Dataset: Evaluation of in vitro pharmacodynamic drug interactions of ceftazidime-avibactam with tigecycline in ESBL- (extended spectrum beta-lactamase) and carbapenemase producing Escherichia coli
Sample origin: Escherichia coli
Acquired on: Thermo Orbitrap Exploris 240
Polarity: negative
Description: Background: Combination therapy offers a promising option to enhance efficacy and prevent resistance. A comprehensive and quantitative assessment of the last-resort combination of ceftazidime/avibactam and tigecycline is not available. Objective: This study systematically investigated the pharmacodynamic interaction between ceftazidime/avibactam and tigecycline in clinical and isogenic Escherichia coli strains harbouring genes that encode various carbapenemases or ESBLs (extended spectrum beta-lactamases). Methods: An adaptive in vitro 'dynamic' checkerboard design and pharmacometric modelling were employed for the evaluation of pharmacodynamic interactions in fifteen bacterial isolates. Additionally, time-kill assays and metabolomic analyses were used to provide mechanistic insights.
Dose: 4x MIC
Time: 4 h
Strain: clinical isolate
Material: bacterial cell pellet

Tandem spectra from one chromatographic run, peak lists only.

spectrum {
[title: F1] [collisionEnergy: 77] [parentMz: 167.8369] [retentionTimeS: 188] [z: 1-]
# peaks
86.4674 = 48
89.9486 = 52
132.8681 = 999
167.8373 = 96
}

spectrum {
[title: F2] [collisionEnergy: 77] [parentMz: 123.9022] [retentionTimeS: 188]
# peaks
41.0145 = 85
82.0410 = 52
123.9023 = 999
}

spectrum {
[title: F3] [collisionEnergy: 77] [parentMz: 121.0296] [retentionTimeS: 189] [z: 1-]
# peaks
121.0302 = 999
121.0405 = 300
121.0525 = 448
121.0893 = 274
}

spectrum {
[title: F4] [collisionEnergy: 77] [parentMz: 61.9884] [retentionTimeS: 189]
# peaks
45.9935 = 71
61.9885 = 999
}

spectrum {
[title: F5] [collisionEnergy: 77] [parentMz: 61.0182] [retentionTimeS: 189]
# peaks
61.0182 = 999
}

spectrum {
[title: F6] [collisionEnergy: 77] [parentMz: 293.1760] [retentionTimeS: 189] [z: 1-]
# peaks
71.0142 = 64
192.1165 = 74
220.1472 = 494
221.1548 = 999
236.1054 = 545
236.1336 = 36
}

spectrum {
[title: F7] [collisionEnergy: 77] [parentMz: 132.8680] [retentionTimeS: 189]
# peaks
50.9535 = 7
65.0146 = 19
106.0415 = 9
132.8681 = 999
}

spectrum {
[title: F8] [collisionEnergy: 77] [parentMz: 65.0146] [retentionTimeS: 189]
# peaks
64.0071 = 34
65.0147 = 999
}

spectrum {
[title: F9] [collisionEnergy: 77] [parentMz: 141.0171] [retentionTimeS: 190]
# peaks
59.0140 = 999
}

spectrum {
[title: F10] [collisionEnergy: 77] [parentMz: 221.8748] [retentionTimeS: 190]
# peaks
50.9240 = 46
52.9159 = 41
61.9885 = 999
67.9839 = 49
123.9022 = 839
151.9438 = 43
159.8872 = 654
}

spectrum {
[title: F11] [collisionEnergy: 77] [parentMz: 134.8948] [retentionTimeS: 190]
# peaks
99.9260 = 105
134.8945 = 999
}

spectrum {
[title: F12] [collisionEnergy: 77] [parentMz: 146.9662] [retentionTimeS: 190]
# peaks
45.9935 = 43
61.9885 = 999
}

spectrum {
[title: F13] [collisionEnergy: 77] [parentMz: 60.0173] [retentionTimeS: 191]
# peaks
60.0173 = 999
}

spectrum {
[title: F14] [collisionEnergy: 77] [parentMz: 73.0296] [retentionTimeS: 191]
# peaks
70.6538 = 27
73.0296 = 999
}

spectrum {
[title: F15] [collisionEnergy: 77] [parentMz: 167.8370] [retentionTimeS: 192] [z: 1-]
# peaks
83.9519 = 86
84.5073 = 74
132.8681 = 999
167.8372 = 149
}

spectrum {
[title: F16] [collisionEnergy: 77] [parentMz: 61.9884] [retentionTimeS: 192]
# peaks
45.9935 = 70
61.9885 = 999
}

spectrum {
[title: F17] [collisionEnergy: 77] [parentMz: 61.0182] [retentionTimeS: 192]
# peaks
61.0182 = 999
}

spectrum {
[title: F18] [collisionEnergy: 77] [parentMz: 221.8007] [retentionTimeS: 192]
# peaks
61.9885 = 999
123.9023 = 623
159.8871 = 701
}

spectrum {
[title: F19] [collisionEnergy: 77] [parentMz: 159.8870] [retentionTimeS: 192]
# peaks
45.9937 = 72
61.9885 = 999
69.8962 = 65
78.9146 = 55
80.9617 = 68
89.9048 = 59
100.0684 = 63
119.9300 = 60
123.9976 = 63
159.8871 = 212
}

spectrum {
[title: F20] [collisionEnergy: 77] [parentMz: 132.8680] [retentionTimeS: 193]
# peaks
65.0146 = 8
69.0139 = 5
106.0411 = 6
132.8681 = 999
}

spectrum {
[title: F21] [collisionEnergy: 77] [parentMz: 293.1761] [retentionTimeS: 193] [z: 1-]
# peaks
71.0140 = 51
192.1161 = 78
193.1606 = 31
220.1470 = 474
221.1549 = 999
236.1057 = 635
}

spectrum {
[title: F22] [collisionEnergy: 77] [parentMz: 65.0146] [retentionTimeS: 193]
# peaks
44.3655 = 19
65.0146 = 999
}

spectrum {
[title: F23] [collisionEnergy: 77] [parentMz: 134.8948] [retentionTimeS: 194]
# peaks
49.9143 = 33
66.9014 = 37
70.9427 = 38
99.9262 = 127
134.8946 = 999
}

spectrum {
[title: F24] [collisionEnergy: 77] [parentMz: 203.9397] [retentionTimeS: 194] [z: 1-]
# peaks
53.7829 = 76
56.9696 = 86
71.1250 = 73
78.4424 = 83
103.3364 = 87
106.0413 = 999
}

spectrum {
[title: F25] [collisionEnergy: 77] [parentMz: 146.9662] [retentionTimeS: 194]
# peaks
45.9935 = 47
61.9885 = 999
}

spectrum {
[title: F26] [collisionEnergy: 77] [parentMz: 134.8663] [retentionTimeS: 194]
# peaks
99.9261 = 23
134.8657 = 999
}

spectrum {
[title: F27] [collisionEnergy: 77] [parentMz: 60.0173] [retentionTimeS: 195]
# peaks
60.0173 = 999
}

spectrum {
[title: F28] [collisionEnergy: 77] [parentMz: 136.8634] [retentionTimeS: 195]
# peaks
59.0140 = 31
136.8631 = 999
}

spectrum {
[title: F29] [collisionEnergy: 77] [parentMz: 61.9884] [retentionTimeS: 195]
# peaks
45.9935 = 72
61.9885 = 999
}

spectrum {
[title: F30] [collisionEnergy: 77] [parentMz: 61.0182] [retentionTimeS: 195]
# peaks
61.0182 = 999
}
